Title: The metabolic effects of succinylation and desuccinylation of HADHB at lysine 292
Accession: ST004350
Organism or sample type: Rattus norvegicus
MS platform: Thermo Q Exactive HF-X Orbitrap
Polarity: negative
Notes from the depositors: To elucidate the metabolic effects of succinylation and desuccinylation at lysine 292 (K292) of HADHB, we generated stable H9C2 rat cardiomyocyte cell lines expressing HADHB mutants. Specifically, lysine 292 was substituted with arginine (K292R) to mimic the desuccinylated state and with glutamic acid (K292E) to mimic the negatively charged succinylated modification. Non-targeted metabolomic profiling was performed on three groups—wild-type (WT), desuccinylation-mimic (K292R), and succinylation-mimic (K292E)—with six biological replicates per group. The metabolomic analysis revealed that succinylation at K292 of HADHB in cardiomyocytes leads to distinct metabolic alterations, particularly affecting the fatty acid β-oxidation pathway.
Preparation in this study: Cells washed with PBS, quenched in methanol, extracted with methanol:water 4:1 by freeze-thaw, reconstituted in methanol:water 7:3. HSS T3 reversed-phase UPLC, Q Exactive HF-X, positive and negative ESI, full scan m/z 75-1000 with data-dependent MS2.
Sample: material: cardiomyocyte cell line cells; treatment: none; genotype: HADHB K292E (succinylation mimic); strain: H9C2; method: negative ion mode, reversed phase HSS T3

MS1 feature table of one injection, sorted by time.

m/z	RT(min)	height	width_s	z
602.4792	7.90	4.7e5	7	-
337.2751	7.91	2.9e6	7	1
269.2486	7.91	2.9e6	11	1
291.2103	7.91	2.4e6	5	-
472.3476	7.91	1.4e6	7	-
293.2831	7.91	9.9e5	5	-
369.3016	7.91	9.6e5	7	-
410.2025	7.91	9.1e5	5	-
363.2215	7.91	8.8e5	8	-
327.2888	7.91	7.8e5	7	-
593.3061	7.91	6.5e5	9	-
313.2196	7.91	6.2e5	19	-
502.3179	7.91	6.1e5	7	-
719.4891	7.91	5.8e5	11	-
303.2318	7.93	5.1e6	9	-
349.2522	7.93	5.0e6	3	-
569.5112	7.93	4.8e6	3	-
351.2490	7.93	1.9e6	3	-
391.2700	7.93	1.2e6	14	-
408.2415	7.93	8.4e5	6	-
354.3011	7.93	8.2e5	5	-
574.4523	7.93	8.0e5	12	-
392.2456	7.93	6.6e5	12	-
301.0146	7.93	6.4e5	14	-
373.2957	7.94	2.1e6	3	-
298.2198	7.94	1.1e6	5	-
283.1109	7.94	6.4e5	16	-
355.2837	7.95	4.7e6	5	1
489.2781	7.95	3.9e6	19	1
373.0437	7.95	2.5e6	29	-
319.2631	7.95	1.7e6	3	-
371.0637	7.95	1.3e6	8	-
595.5308	7.95	1.0e6	6	-
447.3347	7.95	6.0e5	24	-
381.1727	7.96	1.2e6	4	-
413.2830	7.96	1.0e6	4	-
341.3060	7.96	8.6e5	8	-
722.1380	7.96	6.8e5	5	-
796.5234	7.96	6.0e5	12	-
487.2890	7.96	4.8e5	40	-
